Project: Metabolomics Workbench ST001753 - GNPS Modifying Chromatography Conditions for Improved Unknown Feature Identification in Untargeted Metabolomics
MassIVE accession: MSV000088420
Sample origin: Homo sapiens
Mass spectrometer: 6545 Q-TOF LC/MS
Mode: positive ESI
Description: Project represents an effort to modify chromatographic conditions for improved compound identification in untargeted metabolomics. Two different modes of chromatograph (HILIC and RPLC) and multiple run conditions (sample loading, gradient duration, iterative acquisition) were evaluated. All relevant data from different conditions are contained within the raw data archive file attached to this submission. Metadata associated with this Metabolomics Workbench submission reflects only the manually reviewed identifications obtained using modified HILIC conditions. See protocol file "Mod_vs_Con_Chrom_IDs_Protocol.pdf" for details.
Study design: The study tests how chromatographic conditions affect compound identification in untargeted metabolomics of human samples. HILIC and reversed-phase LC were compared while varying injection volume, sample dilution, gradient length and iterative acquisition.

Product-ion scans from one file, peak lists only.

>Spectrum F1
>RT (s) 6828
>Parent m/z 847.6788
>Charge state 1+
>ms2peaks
[46.0657,47] [47.0625,2] [90.9764,2] [123.1161,3] [140.0667,2] [146.9768,2] [434.9456,2] [779.5224,3] [780.5524,10] [847.6779,100]

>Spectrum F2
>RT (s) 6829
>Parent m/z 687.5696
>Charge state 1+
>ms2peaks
[73.0305,2] [161.1291,3] [209.0239,6] [279.2287,3] [319.2242,14] [422.7894,2] [431.3670,9] [492.0521,3] [505.2027,2] [687.5682,100]

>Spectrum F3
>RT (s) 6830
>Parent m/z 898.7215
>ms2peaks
[46.0654,100] [47.0629,7] [320.2323,5] [410.3367,5] [422.8623,5] [431.3142,5] [478.8331,6] [572.4762,4] [621.4668,4] [830.5646,18]

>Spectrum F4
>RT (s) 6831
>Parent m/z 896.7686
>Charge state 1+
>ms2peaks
[46.0658,100] [74.0940,2] [81.0697,2] [108.0637,2] [149.1332,2] [226.9550,2] [249.1856,2] [467.3693,2] [505.4166,2] [645.4778,2]

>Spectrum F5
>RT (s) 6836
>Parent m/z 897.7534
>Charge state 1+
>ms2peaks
[46.0658,100] [47.0693,9] [74.0961,3] [226.9536,4] [238.2209,2] [479.3948,2] [577.5151,2] [593.4544,2] [613.4727,2] [829.5542,4]

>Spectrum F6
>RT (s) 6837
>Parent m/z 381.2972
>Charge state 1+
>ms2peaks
[90.9766,14] [116.0501,20] [140.0673,45] [163.1124,14] [213.1296,10] [224.0890,12] [313.0959,13] [349.1305,16] [353.3228,24] [381.2953,100]

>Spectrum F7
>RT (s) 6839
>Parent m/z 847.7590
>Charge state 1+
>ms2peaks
[46.0660,100] [47.0691,11] [211.0900,3] [226.9533,2] [385.1800,2] [686.6578,2] [687.7969,2] [711.5363,3] [780.5432,7] [838.4469,2]

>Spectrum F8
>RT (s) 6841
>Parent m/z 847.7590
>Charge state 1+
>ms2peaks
[46.0656,100] [47.0683,6] [60.0820,3] [86.0955,2] [550.4687,2] [575.9543,1] [656.4813,2] [780.5406,3] [780.5625,3] [847.7635,3]

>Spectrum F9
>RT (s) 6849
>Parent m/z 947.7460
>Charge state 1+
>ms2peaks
[46.0656,100] [72.0798,5] [192.0973,9] [200.9501,6] [478.7838,7] [494.8384,9] [498.9007,7] [619.4597,6] [621.4777,5] [912.9960,8]

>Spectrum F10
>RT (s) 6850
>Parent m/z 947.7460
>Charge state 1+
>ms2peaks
[46.0658,100] [47.0677,6] [67.0541,4] [73.0371,3] [226.9466,3] [382.2762,4] [645.4839,6] [676.7764,3] [707.2104,3] [832.5357,4]

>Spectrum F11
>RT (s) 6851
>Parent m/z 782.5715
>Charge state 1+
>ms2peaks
[60.0809,10] [100.1101,12] [146.9802,17] [184.0720,58] [185.0748,5] [295.2236,10] [510.8504,6] [599.4933,12] [723.4776,7] [782.5710,100]

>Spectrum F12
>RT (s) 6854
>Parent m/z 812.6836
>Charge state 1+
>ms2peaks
[184.0730,14] [277.2101,1] [337.1524,1] [404.9124,2] [461.2497,1] [507.4229,1] [536.4642,1] [555.4409,1] [627.5323,1] [812.6786,100]

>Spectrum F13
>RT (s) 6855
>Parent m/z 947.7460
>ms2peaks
[46.0655,100] [47.0679,5] [226.9448,7] [560.8307,6] [613.5978,7] [637.4741,9] [645.4816,5] [665.5065,4] [675.7726,4] [912.7775,5]

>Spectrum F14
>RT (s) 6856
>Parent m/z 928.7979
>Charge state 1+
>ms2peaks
[100.1114,48] [101.1136,10] [261.2160,14] [597.4823,38] [599.5031,17] [740.5720,9] [861.6892,9] [861.7315,13] [879.7427,100] [880.7421,15]

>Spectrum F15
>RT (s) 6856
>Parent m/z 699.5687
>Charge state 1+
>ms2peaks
[57.0701,3] [109.0983,3] [119.0833,4] [215.1738,3] [299.1930,4] [331.2214,15] [349.2386,2] [413.3217,2] [683.4630,3] [699.5669,100]

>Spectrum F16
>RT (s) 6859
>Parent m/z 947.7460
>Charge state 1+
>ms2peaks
[46.0657,100] [74.0957,3] [119.0824,5] [121.0514,9] [184.1115,2] [230.9668,4] [645.4824,3] [676.8757,3] [811.6644,3] [879.5025,4]

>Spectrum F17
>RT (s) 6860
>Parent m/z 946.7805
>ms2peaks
[46.0656,100] [47.0687,3] [341.2080,2] [448.3415,3] [579.5156,3] [675.9348,3] [762.6189,4] [797.8306,2] [810.5052,2] [861.4766,2]

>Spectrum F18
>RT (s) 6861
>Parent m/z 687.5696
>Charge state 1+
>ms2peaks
[89.1171,5] [158.9646,3] [222.0871,4] [283.0439,4] [288.9229,2] [311.2930,3] [319.2235,19] [404.1685,2] [415.8563,2] [687.5665,100]

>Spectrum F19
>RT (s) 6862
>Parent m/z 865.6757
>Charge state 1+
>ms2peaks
[71.0860,4] [197.0787,6] [471.1612,4] [526.8384,5] [551.4877,4] [582.3473,3] [609.4319,4] [642.3999,3] [661.7283,3] [865.6716,100]

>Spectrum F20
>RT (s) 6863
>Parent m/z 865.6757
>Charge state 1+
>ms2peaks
[226.9470,4] [285.2160,4] [294.9380,5] [593.8312,4] [606.5618,5] [797.5316,3] [797.5728,5] [806.5067,2] [832.5304,8] [865.6755,100]

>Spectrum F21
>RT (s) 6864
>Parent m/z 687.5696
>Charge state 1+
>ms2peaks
[221.1318,1] [305.2492,4] [319.2254,25] [319.2839,1] [321.3285,1] [369.3570,3] [451.7903,2] [528.4587,1] [682.6439,2] [687.5681,100]

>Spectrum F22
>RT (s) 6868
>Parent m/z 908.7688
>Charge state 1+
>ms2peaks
[46.0650,17] [97.0995,8] [200.9491,5] [283.0180,14] [299.2018,8] [648.4123,6] [651.4859,8] [722.5516,6] [891.7087,10] [908.7598,100]

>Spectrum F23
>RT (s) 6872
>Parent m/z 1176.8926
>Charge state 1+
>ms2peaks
[222.1248,6] [279.2633,4] [364.2595,25] [385.2711,31] [386.2701,5] [570.3923,8] [607.5016,10] [748.5256,100] [749.5317,20] [1176.8901,78]

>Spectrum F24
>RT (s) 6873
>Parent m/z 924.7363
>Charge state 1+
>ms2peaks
[46.0657,100] [47.0678,4] [74.0964,20] [132.0917,2] [217.1548,2] [351.2516,2] [642.4457,2] [646.4900,2] [647.5074,2] [721.9445,3]

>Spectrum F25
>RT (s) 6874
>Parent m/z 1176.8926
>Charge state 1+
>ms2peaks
[46.0646,5] [79.0547,4] [226.9476,5] [364.2575,17] [385.2735,22] [570.3871,7] [607.5082,12] [748.5245,100] [749.5252,12] [1176.8907,69]

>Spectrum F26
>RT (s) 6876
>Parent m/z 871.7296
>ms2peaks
[46.0659,100] [67.0546,3] [85.0657,3] [95.0849,5] [136.1218,3] [226.9459,6] [576.4935,4] [601.5125,3] [803.5283,2] [871.7332,55]

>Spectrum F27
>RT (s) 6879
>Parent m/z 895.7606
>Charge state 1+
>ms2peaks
[261.2185,7] [263.2344,8] [597.4865,45] [598.4894,100] [599.4988,37] [600.5054,57] [601.5109,5] [878.7307,52] [879.7345,6] [895.7554,74]

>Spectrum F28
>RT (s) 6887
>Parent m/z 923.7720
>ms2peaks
[46.0658,100] [47.0688,4] [55.0555,1] [74.0965,2] [93.0724,1] [643.4692,1]

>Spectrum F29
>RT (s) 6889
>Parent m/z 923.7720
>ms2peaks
[46.0658,100] [47.0688,4] [643.4767,2] [647.5045,1] [669.4949,1]

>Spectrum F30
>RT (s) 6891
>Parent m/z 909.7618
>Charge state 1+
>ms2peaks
[121.0471,3] [226.9494,3] [283.0198,7] [465.1727,2] [627.5433,2] [773.6489,5] [774.6564,2] [876.0764,2] [892.7033,3] [909.7543,100]

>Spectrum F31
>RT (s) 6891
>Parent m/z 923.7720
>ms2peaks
[46.0655,100] [47.0686,6] [74.0957,2] [81.0691,2] [109.1002,2] [351.2264,2] [595.4706,2]

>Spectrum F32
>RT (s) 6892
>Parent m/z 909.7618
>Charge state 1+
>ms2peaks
[69.0703,2] [94.0388,3] [121.0484,2] [283.0189,4] [569.1790,2] [643.3958,2] [649.5059,3] [653.5078,3] [892.7071,2] [909.7523,100]

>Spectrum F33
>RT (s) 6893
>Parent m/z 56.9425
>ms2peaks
[41.0258,23] [42.0298,18] [56.9430,100]

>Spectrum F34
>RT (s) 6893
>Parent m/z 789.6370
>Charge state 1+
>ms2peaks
[102.1277,2] [184.0712,3] [206.0224,2] [420.3044,2] [507.4390,4] [575.5096,2] [601.5165,4] [667.5958,2] [729.0190,2] [789.6290,100]

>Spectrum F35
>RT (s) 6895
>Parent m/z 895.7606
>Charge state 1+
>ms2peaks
[261.2194,11] [596.4728,7] [597.4860,43] [598.4890,100] [599.5000,34] [600.5059,60] [860.7174,7] [878.7278,47] [879.7349,7] [895.7556,69]

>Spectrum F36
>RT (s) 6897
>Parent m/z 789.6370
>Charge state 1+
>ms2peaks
[69.0691,8] [86.0976,5] [158.9629,3] [184.0730,11] [239.2347,10] [420.8851,5] [541.8442,3] [585.8143,3] [662.3636,3] [789.6382,100]

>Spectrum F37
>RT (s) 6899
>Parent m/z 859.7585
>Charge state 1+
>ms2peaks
[74.0987,10] [96.0863,18] [158.9642,11] [264.2539,13] [283.0161,8] [442.2822,12] [563.4537,9] [612.8337,9] [841.8132,32] [859.7560,100]

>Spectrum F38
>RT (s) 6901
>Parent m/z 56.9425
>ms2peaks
[41.0386,100] [56.9418,97]

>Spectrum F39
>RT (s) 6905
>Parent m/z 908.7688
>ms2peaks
[46.0661,41] [121.0475,24] [158.1533,24] [283.0164,14] [303.1487,12] [430.9104,11] [576.5019,13] [577.5144,18] [891.7134,26] [908.7610,100]

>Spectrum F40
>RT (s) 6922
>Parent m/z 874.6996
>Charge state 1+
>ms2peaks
[46.0657,56] [47.0684,5] [48.0755,1] [74.0955,1] [82.0745,1] [122.1017,1] [285.2390,1] [618.4394,1] [806.5630,1] [874.6974,100]

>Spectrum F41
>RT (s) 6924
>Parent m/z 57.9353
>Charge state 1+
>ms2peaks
[41.0383,4] [42.0346,15] [43.0425,10] [50.9320,1] [57.9351,100]

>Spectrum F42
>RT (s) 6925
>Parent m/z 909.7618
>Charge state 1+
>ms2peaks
[46.0661,4] [59.0606,3] [264.2708,2] [339.2799,4] [502.3888,3] [636.5953,4] [637.8161,3] [773.6628,3] [893.7122,3] [909.7565,100]

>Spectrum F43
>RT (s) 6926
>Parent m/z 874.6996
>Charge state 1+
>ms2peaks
[46.0658,58] [47.0697,6] [74.0959,1] [93.0730,1] [439.3575,1] [571.4498,1] [601.5193,1] [874.6957,100]

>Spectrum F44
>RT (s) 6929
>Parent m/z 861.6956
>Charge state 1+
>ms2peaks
[46.0664,7] [60.0816,10] [135.1195,4] [159.1176,3] [226.9480,3] [263.2318,5] [277.2132,4] [551.5008,10] [575.5044,5] [861.6904,100]

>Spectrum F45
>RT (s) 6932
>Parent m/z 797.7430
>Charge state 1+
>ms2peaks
[46.0658,100] [184.0737,9] [464.8560,3] [515.4606,1] [654.4807,2] [669.7487,5] [677.8611,4] [738.6941,4] [765.3723,1] [780.6557,2]

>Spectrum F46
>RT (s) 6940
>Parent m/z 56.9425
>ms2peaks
[55.9345,100] [56.0500,32] [56.9431,35] [57.0421,1]

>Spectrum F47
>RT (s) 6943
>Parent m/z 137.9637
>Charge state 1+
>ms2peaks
[56.0484,65] [57.9341,25] [81.9343,31] [92.0475,78] [92.0763,4] [96.8970,61] [97.0030,92] [106.0024,100] [110.0604,47]

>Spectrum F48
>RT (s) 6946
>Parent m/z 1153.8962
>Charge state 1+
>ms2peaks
[165.0874,8] [361.2724,18] [364.2571,17] [365.2634,8] [583.5068,10] [584.5077,12] [724.5220,36] [725.5289,100] [726.5231,6] [1153.8903,85]

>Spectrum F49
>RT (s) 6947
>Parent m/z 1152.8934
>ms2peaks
[67.0538,3] [361.2717,28] [364.2606,14] [484.2785,5] [570.3849,7] [583.5054,14] [724.5253,100] [725.5273,10] [849.6953,3] [1152.8879,59]

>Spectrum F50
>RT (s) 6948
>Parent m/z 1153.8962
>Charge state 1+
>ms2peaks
[361.2734,17] [362.2745,8] [364.2594,24] [365.2640,13] [484.2838,9] [583.4995,9] [584.5136,12] [724.5267,81] [725.5277,100] [1153.8889,77]

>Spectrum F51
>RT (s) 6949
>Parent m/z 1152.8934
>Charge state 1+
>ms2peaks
[79.0542,3] [119.0846,3] [361.2726,31] [364.2581,20] [570.3920,7] [583.5084,10] [584.5171,3] [724.5247,100] [725.5269,18] [1152.8884,73]

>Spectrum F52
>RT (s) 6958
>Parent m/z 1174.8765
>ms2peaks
[145.9983,3] [226.9423,4] [418.3659,4] [703.4627,5] [746.4243,3] [746.5085,100] [747.5114,9] [758.4960,2] [1132.6494,4] [1174.8715,59]

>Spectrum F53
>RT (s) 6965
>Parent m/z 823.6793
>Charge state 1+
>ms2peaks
[46.0661,15] [74.0962,7] [75.0455,5] [217.1890,3] [551.8514,2] [573.9111,2] [599.5012,4] [656.7488,2] [758.5235,4] [823.6750,100]

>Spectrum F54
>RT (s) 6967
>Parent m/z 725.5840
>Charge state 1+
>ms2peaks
[59.0487,3] [325.2086,12] [357.2378,12] [364.2550,3] [385.1656,2] [629.7253,2] [666.4943,2] [695.5687,3] [721.0502,2] [725.5826,100]

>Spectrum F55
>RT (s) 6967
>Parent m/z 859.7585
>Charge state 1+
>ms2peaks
[46.0659,14] [90.9749,14] [124.1187,8] [163.1124,8] [261.2554,7] [441.3020,18] [534.7795,6] [549.4800,8] [573.4767,7] [859.7523,100]

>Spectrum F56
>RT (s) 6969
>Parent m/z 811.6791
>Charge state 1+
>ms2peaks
[86.0955,4] [90.9758,6] [109.1007,7] [184.0723,35] [410.8686,3] [543.4664,3] [627.5767,6] [765.6403,3] [778.5448,4] [811.6740,100]

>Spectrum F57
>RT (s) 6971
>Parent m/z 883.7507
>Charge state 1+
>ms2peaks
[135.1188,31] [261.2213,64] [264.2699,32] [585.4866,49] [586.4880,85] [588.5115,100] [598.4863,38] [853.6884,32] [866.7122,55] [866.8255,57]

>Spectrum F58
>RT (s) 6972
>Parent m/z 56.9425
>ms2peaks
[41.0384,19] [56.9419,100]

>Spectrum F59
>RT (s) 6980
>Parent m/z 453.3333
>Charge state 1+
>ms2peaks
[90.9745,2] [137.0556,3] [187.0356,100] [273.7923,6] [318.7909,33] [319.7974,5] [363.7882,22] [379.7813,11] [408.7861,23] [453.3336,27]

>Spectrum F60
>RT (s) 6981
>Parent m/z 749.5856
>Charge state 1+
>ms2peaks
[46.0657,23] [88.1115,3] [131.0878,3] [184.0732,4] [349.2112,3] [370.3560,3] [381.2376,5] [717.4481,2] [727.8323,2] [749.5847,100]

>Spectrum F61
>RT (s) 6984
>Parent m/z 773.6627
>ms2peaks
[46.0663,12] [184.0719,7] [278.8926,3] [433.8492,5] [452.3583,10] [461.8721,4] [521.4402,5] [545.4534,6] [597.8073,5] [773.6598,100]

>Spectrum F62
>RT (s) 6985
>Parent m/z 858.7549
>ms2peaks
[166.0935,13] [179.1085,11] [267.2066,12] [537.4671,12] [550.4736,11] [570.4524,12] [599.4890,23] [632.4920,11] [686.3969,10] [858.7570,100]

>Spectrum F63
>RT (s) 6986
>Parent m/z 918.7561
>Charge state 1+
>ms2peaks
[46.0659,10] [201.1644,12] [311.2352,22] [573.4866,100] [605.5480,12] [623.5020,20] [645.4864,19] [850.6987,48] [901.7269,25] [918.7465,77]

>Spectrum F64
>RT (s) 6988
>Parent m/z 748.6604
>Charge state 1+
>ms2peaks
[46.0658,100] [90.9756,4] [93.0686,4] [161.1351,10] [179.1819,5] [369.3478,21] [381.2404,4] [398.9002,2] [647.1791,3] [741.4609,3]

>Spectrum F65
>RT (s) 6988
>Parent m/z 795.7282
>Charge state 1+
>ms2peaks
[495.4377,38] [496.4422,88] [521.4559,37] [522.4572,59] [523.4647,18] [524.4717,25] [549.4859,40] [550.4888,100] [577.5124,17] [578.5185,40]

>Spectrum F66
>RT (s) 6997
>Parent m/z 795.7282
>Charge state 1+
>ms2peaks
[495.4397,42] [496.4426,82] [521.4536,40] [522.4579,84] [523.4686,21] [524.4727,25] [549.4871,40] [550.4894,100] [578.5207,43] [795.7272,23]

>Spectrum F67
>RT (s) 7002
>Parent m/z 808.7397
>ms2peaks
[86.0982,13] [146.9814,11] [184.0708,31] [427.6844,11] [509.4359,11] [521.4601,8] [523.4660,7] [551.4932,9] [749.5082,19] [808.7371,100]

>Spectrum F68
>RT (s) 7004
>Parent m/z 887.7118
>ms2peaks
[60.0569,2] [60.0798,4] [61.0396,3] [71.0847,3] [577.5174,67] [585.4874,2] [589.4774,2] [615.4954,2] [871.7370,4] [887.7071,100]

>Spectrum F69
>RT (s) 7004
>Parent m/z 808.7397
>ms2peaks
[146.9781,6] [155.0119,7] [184.0715,100] [495.4450,7] [540.8943,15] [621.6234,6] [745.0589,11] [749.4952,7] [791.6587,8] [808.7394,78]

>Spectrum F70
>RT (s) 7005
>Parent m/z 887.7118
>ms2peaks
[57.0715,3] [60.0809,10] [67.0543,3] [74.0965,4] [217.1922,4] [313.2610,2] [577.5176,100] [615.4790,2] [871.7321,8] [887.7071,100]

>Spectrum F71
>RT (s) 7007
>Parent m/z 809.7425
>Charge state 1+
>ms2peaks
[86.0946,21] [184.0720,100] [185.0738,9] [511.3960,10] [551.5132,8] [561.7175,13] [648.3008,11] [750.5131,24] [750.5678,14] [809.7370,47]

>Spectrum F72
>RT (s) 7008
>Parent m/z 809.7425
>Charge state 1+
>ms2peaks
[86.0970,23] [184.0726,100] [185.0785,13] [358.1575,14] [425.1275,14] [579.4905,11] [627.5085,13] [684.7618,9] [750.4786,10] [809.7411,53]

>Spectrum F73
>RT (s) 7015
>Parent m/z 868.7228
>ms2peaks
[203.1795,12] [311.2403,10] [523.4710,100] [524.4754,17] [595.4648,42] [623.4986,12] [800.6810,92] [801.6816,10] [851.7056,13] [868.7224,23]

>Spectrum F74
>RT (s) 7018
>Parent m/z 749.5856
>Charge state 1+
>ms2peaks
[46.0660,21] [47.0690,4] [184.0736,2] [216.9214,3] [359.2621,3] [370.3567,3] [381.2406,13] [676.4223,2] [715.4742,6] [749.5851,100]

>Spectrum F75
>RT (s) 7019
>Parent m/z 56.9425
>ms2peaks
[42.0344,61] [47.2303,13] [56.9428,100]

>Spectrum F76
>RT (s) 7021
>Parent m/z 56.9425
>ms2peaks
[41.0376,3] [56.9420,100]

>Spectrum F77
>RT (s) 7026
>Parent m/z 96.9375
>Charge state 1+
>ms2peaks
[42.0328,20] [46.9891,46] [54.0468,98] [55.9449,66] [68.0485,45] [68.9825,100] [69.9833,54] [81.0331,81] [81.0723,3] [82.0513,38]

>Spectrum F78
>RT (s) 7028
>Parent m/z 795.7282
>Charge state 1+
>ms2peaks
[495.4391,45] [496.4433,80] [521.4551,53] [522.4594,100] [523.4675,21] [524.4741,21] [550.4891,37] [577.5167,22] [578.5206,56] [795.7225,22]

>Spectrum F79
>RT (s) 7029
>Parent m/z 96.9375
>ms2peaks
[43.0180,36] [54.0466,83] [54.9370,26] [55.9450,100] [56.0487,64] [64.9786,29] [91.1148,9]

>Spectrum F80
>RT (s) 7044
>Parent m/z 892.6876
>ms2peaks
[40.9625,2] [109.0645,3] [295.1496,3] [317.2070,2] [577.5112,1] [593.5013,1] [631.7622,1] [688.8260,2] [783.2155,1] [892.6882,100]

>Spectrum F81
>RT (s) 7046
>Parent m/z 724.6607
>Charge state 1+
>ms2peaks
[46.0659,100] [88.1124,2] [184.0727,4] [229.1922,2] [357.2378,9] [367.1747,3] [367.3987,2] [369.3508,15] [437.3199,3] [543.1892,3]

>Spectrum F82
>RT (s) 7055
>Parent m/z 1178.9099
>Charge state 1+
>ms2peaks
[77.0372,6] [121.0986,6] [137.0961,8] [361.2718,28] [387.2887,13] [390.2756,16] [609.5243,17] [750.5419,100] [751.5467,16] [1178.9048,83]

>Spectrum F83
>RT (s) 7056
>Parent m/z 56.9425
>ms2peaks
[41.0395,26] [56.9430,100]

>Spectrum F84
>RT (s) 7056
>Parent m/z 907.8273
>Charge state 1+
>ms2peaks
[83.0867,4] [91.0505,4] [199.1713,4] [430.9070,5] [562.4885,11] [610.4978,5] [611.4866,4] [636.5077,4] [862.4656,4] [907.8263,100]

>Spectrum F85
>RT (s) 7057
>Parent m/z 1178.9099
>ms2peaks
[361.2716,16] [387.2852,5] [390.2739,12] [484.2743,5] [570.3961,8] [609.5233,10] [749.5156,4] [750.5408,100] [751.5402,13] [1178.9056,63]

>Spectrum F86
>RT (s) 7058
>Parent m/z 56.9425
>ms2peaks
[41.0388,76] [41.0606,3] [56.9421,100]

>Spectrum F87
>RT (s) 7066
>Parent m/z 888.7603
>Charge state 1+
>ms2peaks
[74.0960,20] [81.0710,6] [277.2169,6] [575.4990,6] [577.5184,100] [578.5162,9] [589.4729,3] [615.4941,10] [628.5345,3] [871.7440,7]

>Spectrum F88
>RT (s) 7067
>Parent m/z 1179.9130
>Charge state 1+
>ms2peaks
[361.2337,8] [361.2725,22] [362.2750,9] [390.2747,11] [391.2833,11] [609.5201,10] [610.5310,10] [750.5402,61] [751.5432,100] [1179.9087,95]

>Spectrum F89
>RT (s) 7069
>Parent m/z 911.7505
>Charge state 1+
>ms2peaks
[46.0659,13] [60.0816,40] [74.0956,7] [108.0875,7] [121.0982,4] [226.9498,6] [448.2375,5] [715.4269,5] [844.3975,4] [911.7557,100]

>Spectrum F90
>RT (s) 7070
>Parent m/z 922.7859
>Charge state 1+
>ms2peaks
[46.0657,100] [69.0713,2] [95.0850,1] [123.1125,2] [479.4009,2] [526.8463,1] [598.4797,3] [601.5092,2] [624.5118,3] [905.7523,3]

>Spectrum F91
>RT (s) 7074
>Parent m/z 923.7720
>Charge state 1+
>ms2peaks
[46.0658,100] [47.0697,6] [81.0694,2] [215.1405,2] [301.2138,2] [319.9353,2] [337.2742,2] [624.4782,2] [625.5040,3] [923.7623,19]

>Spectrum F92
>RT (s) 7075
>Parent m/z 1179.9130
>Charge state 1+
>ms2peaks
[361.2708,19] [362.2749,5] [390.2768,12] [570.3957,5] [609.5283,5] [610.5248,6] [750.5405,37] [751.5440,76] [752.5410,7] [1179.9036,100]

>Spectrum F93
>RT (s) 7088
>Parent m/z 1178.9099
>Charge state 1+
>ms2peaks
[163.1408,4] [250.2613,4] [361.2726,33] [390.2742,22] [484.2793,6] [570.3917,6] [609.5201,17] [750.5392,100] [751.5485,8] [1178.9062,72]

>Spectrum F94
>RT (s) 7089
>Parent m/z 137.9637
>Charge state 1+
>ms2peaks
[41.0383,100] [41.0682,4] [51.9401,25] [52.9491,51] [58.0369,55] [77.0365,25] [91.0528,70] [91.0979,3] [94.0526,25] [106.0656,9]

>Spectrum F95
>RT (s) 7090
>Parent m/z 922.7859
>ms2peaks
[46.0657,100] [226.9513,2] [287.2391,1] [344.2664,1] [600.4963,2] [624.5098,1] [626.5155,2] [808.0020,1] [809.4931,1] [905.7445,2]

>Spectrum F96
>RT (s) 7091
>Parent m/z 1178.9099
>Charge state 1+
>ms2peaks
[135.1166,5] [361.2715,21] [390.2769,35] [484.2857,6] [570.3899,16] [609.5212,12] [611.5302,5] [750.5414,100] [751.5428,22] [1178.9017,95]

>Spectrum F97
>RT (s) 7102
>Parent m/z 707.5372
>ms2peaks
[46.0661,10] [147.1141,4] [339.1949,17] [340.1976,4] [369.3438,5] [441.2918,3] [453.2159,2] [663.4462,4] [672.5580,2] [707.5356,100]

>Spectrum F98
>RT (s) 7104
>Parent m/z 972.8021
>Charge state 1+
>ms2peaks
[46.0654,100] [100.1110,4] [121.0482,10] [194.1029,3] [336.2764,3] [753.5479,6] [892.9979,3] [908.5837,3] [939.4656,3] [972.7971,11]

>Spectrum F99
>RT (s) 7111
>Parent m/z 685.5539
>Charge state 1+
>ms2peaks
[147.1182,13] [161.1298,22] [175.1461,19] [205.1916,23] [219.2108,22] [315.1918,12] [367.3299,13] [369.3506,100] [370.3523,17] [685.5501,27]

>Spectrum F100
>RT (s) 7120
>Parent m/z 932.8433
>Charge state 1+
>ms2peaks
[45.0454,4] [46.0658,55] [80.0500,5] [80.9474,4] [130.0848,5] [130.1589,10] [249.2499,4] [653.1980,2] [901.6509,3] [932.8364,100]

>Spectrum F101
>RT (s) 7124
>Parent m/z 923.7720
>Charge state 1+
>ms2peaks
[46.0659,47] [64.9781,4] [67.0289,2] [72.0809,6] [121.0498,19] [611.4532,2] [712.8110,3] [791.9899,4] [906.7543,2] [923.7656,100]

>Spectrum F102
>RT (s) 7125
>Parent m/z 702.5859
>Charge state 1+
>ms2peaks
[147.1186,7] [184.0726,12] [203.1781,9] [226.9514,14] [233.2227,11] [362.9279,7] [369.3508,65] [370.3529,7] [430.9061,10] [702.5842,100]

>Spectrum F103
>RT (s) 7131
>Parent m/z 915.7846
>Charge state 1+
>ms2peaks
[100.1114,8] [430.4427,6] [602.5143,6] [603.5321,57] [603.5912,7] [604.5364,100] [605.5449,7] [615.4947,7] [616.4984,10] [898.7509,11]

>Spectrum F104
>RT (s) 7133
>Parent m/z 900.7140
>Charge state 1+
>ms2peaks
[46.0658,82] [47.0669,7] [74.0964,12] [75.0996,1] [79.0545,2] [97.1009,2] [552.5007,1] [571.4542,1] [833.5827,1] [900.7093,100]

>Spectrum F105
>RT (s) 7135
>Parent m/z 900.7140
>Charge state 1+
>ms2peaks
[46.0659,66] [47.0691,6] [74.0967,18] [98.0952,3] [185.1326,1] [201.1467,1] [362.2777,1] [419.6736,1] [644.4617,2] [900.7116,100]

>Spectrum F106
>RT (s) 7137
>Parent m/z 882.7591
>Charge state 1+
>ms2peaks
[203.1778,35] [287.2351,26] [337.2699,17] [549.4865,16] [561.4868,100] [573.4842,16] [585.4861,20] [589.5162,15] [623.4991,47] [882.7546,53]

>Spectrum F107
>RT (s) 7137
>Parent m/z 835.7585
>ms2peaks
[60.0800,24] [123.0414,18] [184.0727,44] [311.2846,16] [313.2665,22] [521.4581,22] [523.4742,20] [538.4913,17] [804.6801,28] [835.7520,100]

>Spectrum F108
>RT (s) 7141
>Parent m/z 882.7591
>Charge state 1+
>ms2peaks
[80.0495,26] [121.0988,30] [287.2354,52] [311.2542,27] [561.4858,100] [562.4868,22] [585.4857,50] [623.4974,57] [865.7375,28] [882.7507,85]

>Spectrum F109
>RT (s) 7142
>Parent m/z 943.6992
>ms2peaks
[46.0656,13] [90.0925,29] [116.1065,4] [140.0654,4] [462.8660,4] [623.4959,8] [625.5211,5] [875.7067,100] [876.7144,23] [927.7441,6]

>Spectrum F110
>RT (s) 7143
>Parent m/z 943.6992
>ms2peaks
[46.0651,18] [135.0812,3] [157.0970,3] [285.2260,2] [599.5030,5] [623.5027,9] [625.5172,8] [875.7067,100] [876.7079,15] [943.6926,3]

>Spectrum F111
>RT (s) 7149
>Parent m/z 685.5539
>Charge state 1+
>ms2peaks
[57.0708,10] [71.0843,10] [81.0696,11] [135.1174,13] [161.1309,9] [219.2054,13] [287.2678,16] [369.3502,100] [370.3520,25] [685.5496,10]

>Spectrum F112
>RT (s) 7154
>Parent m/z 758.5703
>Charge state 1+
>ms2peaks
[60.0805,2] [86.0934,1] [87.0970,2] [151.1097,2] [184.0714,100] [185.0702,1] [226.9434,2] [476.2990,3] [618.6873,1] [758.5664,44]

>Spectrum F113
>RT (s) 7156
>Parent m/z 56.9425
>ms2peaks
[40.2792,8] [42.0341,53] [56.9418,100]

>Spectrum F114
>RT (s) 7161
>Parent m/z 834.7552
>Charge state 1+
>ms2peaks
[200.9523,15] [521.4553,17] [539.4797,15] [539.4999,14] [561.4621,10] [575.4972,13] [576.5121,17] [775.5250,11] [775.5587,16] [834.7539,100]

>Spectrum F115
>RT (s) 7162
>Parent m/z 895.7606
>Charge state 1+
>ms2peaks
[293.2257,11] [294.2246,11] [311.2410,14] [549.4877,71] [550.4881,100] [622.4893,16] [624.5009,18] [827.6993,13] [878.7255,16] [895.7488,71]

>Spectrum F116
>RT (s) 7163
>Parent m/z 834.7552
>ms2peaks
[83.0859,26] [184.0707,32] [223.2069,12] [224.2049,30] [233.1881,15] [521.4548,18] [539.4935,13] [574.4514,14] [832.5891,15] [834.7596,100]

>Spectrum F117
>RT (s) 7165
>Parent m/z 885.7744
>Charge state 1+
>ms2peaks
[46.0659,34] [60.0813,13] [283.0165,11] [453.3885,10] [523.4500,8] [545.8348,11] [574.4832,9] [853.3648,6] [853.6915,12] [885.7653,100]

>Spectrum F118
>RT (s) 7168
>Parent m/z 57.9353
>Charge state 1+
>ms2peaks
[41.0276,5] [42.0339,12] [43.0424,5] [57.9351,100]
